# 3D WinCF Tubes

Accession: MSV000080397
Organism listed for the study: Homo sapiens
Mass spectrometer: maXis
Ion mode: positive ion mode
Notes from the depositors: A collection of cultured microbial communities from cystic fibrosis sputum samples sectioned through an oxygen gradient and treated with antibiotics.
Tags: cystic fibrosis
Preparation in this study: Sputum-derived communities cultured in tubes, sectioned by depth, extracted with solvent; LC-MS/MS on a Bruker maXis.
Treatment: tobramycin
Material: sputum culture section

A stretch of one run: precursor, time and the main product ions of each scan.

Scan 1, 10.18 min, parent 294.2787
strong (>30%): 294.2788 97.0505
medium (5-30%): 292.1730 254.1381 215.0860 213.1111 196.0821 192.1227 187.0890 185.0986 173.0997 172.1073 154.1215 152.1021 124.0787 111.0682 110.0590 76.8766

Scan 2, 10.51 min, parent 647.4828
strong (>30%): 647.4899 264.2711
medium (5-30%): 628.5232 612.8589 442.8498 440.3810 439.2095 437.0209 368.3834 337.2232 335.2254 313.2848 297.1375 250.2560 230.2412 221.9263 172.1097 154.0893

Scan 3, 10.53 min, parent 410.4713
strong (>30%): 410.4749
medium (5-30%): 408.4529 408.3525 368.3896 344.8061 284.0923 259.0741 244.1269 242.2885 241.1172 232.0823 215.1534 214.2504 213.0939 193.9208 193.0830 175.9518 87.9024

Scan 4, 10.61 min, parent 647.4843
strong (>30%): 647.4841 645.4680 391.2407
medium (5-30%): 602.2951 507.3639 415.3185 354.2411 341.3055 337.2690 293.2135 264.2665 262.2518 247.2422 133.0824 131.0720 116.0681 111.0751 109.0958

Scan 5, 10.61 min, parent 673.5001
strong (>30%): 673.5000
medium (5-30%): 671.5939 671.4868 669.4305 595.3730 585.5596 574.4179 480.4184 428.9552 410.2660 391.2375 319.2308 301.2948 299.3037 208.1001 193.1848 153.0400 120.0617

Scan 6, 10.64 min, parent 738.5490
strong (>30%): 738.5490
medium (5-30%): 599.5071 579.5320 184.0748 164.0058
weak (<5%): 670.6040 600.5082 577.5236 575.4969 484.4180 393.3444 267.2969 264.2054 239.2311 209.1051 203.2170 203.1008 184.1131

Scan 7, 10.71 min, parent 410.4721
strong (>30%): 410.4713
medium (5-30%): 381.3344 336.3647 270.3118 219.0810 196.0803 156.0848 91.0538 86.1056
weak (<5%): 406.6989 390.2009 356.2835 344.2192 292.0746 252.0542 214.2547 152.0164 144.0789

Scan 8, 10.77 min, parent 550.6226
strong (>30%): 550.6242 534.5630
medium (5-30%): 548.5588 516.5414 510.5470 508.5338 492.5402 392.4175 341.2006 320.2468 297.2649 264.2629 206.8999 177.0604 166.0944 151.0078 102.0721 101.0723

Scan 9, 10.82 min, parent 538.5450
strong (>30%): 536.6017 283.2803 282.2786 281.2918
medium (5-30%): 536.4948 494.3357 492.5721 482.2360 299.3051 284.2925 284.1414 280.3010 255.2542 245.1613 179.0896 153.0913 99.1193 80.9553

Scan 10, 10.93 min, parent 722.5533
strong (>30%): 722.5529 666.4788 542.4964
medium (5-30%): 667.5010 657.5018 578.5195 577.5234 548.3841 543.4933 313.2749 265.2513 247.2521 202.1334 184.0734 146.9779 133.0826 107.0913 86.9823

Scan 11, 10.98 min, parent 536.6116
strong (>30%): 282.2788
medium (5-30%): 499.2736 492.5538 397.4196 349.3453 322.8706 310.3184 299.3030 287.2024 284.2875 283.2820 281.2939 264.2677 262.2441 231.0017 223.1478 157.1044 81.0681

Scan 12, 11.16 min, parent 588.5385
strong (>30%): 588.5446
medium (5-30%): 586.5429 584.4814 576.4451 547.3413 425.3362 420.4186 335.2499 333.1967 313.2746 279.1117 249.1559 187.0402 178.1205 174.1422 141.8376 105.0664 93.0851

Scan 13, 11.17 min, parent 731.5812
strong (>30%): 264.2699 252.2702 184.0749
medium (5-30%): 729.5325 616.4905 550.5225 533.5126 532.5034 461.9859 282.2837 268.2697 265.2741 222.9138 218.0818 191.9437 145.0492 135.1174 81.0683

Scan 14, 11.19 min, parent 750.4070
strong (>30%): 712.3889 711.3857 710.3809 709.3797
medium (5-30%): 750.4002 748.6072 747.5865 747.4987 607.8408 606.5580 502.3220 435.2697 421.0344 281.0913 266.2744 184.0726 181.1445 61.0204

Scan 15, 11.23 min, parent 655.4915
strong (>30%): 655.4891 588.5356
medium (5-30%): 653.5564 590.4651 546.2997 431.1402 422.4301 397.2214 377.2496 335.2562 319.2208 251.9499 245.2397 207.1750 199.1428 158.9588 140.0651 126.1063

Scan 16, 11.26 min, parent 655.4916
strong (>30%): 655.4906
medium (5-30%): 652.6650 643.7191 617.0045 589.4810 588.5285 570.5509 373.2248 361.2681 355.3755 319.2271 264.2590 212.2441 192.1032 139.0364 107.0561 101.0645 95.0845

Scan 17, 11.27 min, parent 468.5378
strong (>30%): 466.5340
medium (5-30%): 468.5410 253.0887 242.2849
weak (<5%): 466.8603 465.4955 444.3109 438.0562 353.2090 287.1757 280.1085 270.3255 254.0935 251.0808 239.0899 214.2439 162.0488 135.0202

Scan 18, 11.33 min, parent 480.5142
strong (>30%): 480.5171
medium (5-30%): 464.5222 460.3714 298.3036 283.3281 282.3188 256.2662 254.2843 240.2716 228.2860 186.1790 176.0693 121.0022 116.1044 111.9862 101.9758 88.0756 75.9381

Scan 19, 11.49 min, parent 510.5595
strong (>30%): 510.5596 508.5785 508.5447
medium (5-30%): 506.1644 492.5490 469.3806 323.0672 284.3022 283.3251 280.2993 264.2708 258.2787 257.0011 256.2989 256.2652 254.2854 170.9667 116.1109

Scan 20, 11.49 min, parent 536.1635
strong (>30%): 415.0339 299.3006 299.0622 282.2789 281.0510 149.0444
medium (5-30%): 518.4847 503.1020 417.0344 359.0270 301.0527 300.0646 297.0800 262.2486 239.0955 221.0822 167.0532 147.0651

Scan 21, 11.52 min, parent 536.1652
strong (>30%): 415.0334 300.0654 299.0607 281.0494 167.0548 149.0438
medium (5-30%): 503.1035 417.0293 416.0380 359.0212 345.9771 301.0583 299.3062 282.0484 264.2665 262.2495 239.0938 216.9176

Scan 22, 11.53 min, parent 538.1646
strong (>30%): 536.6115 299.0610 282.2771
medium (5-30%): 448.5360 421.4008 330.8020 300.0629 299.3068 283.2737 283.0367 281.2966 281.0539 259.2142 257.2210 256.2663 239.0904 179.1218 149.0470

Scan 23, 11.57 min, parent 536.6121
strong (>30%): 536.6086 282.2813
medium (5-30%): 390.1617 300.0654 299.0588 284.2898 283.2818 281.2613 264.2673 262.2552 256.3010 256.2660 239.0934 167.0633 164.0008 162.0490 118.0490 82.9440

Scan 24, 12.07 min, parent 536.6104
strong (>30%): 536.6119
medium (5-30%): 532.3958 492.5421 409.2126 394.1141 379.8339 336.3597 284.2943 282.3427 282.2775 274.0473 264.2657 263.1213 226.9507 203.9945 152.1072 144.1005 111.1160

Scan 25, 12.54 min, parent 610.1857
strong (>30%): 355.0705 299.0624 285.0101 239.0931
medium (5-30%): 489.0491 418.9946 415.0378 357.0682 356.0705 344.9806 300.0603 281.0550 266.9983 240.0943 226.0422 221.0849 167.0548 149.0454

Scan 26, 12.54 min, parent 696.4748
strong (>30%): 561.5088 560.5014
medium (5-30%): 694.6290 630.5994 592.3755 572.3806 563.4993 562.5038 553.5960 383.3520 146.9854 101.0607
weak (<5%): 561.5861 535.3169 369.3463 338.2634 283.2675 169.0879

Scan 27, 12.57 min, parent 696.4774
strong (>30%): 561.5079 560.5016
medium (5-30%): 694.6225 562.5098 561.5927 560.5981 184.0725 87.0434
weak (<5%): 694.5718 692.6314 639.4930 619.5808 576.5126 277.1591 175.1458 139.0672 117.0920 104.0035

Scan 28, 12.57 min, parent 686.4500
strong (>30%): 561.5086 560.4977
medium (5-30%): 684.5947 562.5123 560.8375 560.4125 526.9833 478.3952 470.9677 449.0506 336.3647 317.2094 259.1473 177.1112 161.0813 153.0476 152.1169 117.0555

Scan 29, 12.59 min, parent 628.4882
strong (>30%): 561.5024 560.4988
medium (5-30%): 562.5049
weak (<5%): 563.5151 561.5690 512.5388 493.2950 355.2964 337.2794 226.9618 110.0674

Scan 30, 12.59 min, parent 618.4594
strong (>30%): 561.5027 560.4989
medium (5-30%): 616.5702 575.3224 572.4129 561.5729 561.4417 560.6036 552.5609 491.1780 417.0331 312.3456 306.0052 207.1431 188.0905 134.0907 101.0744 80.9500
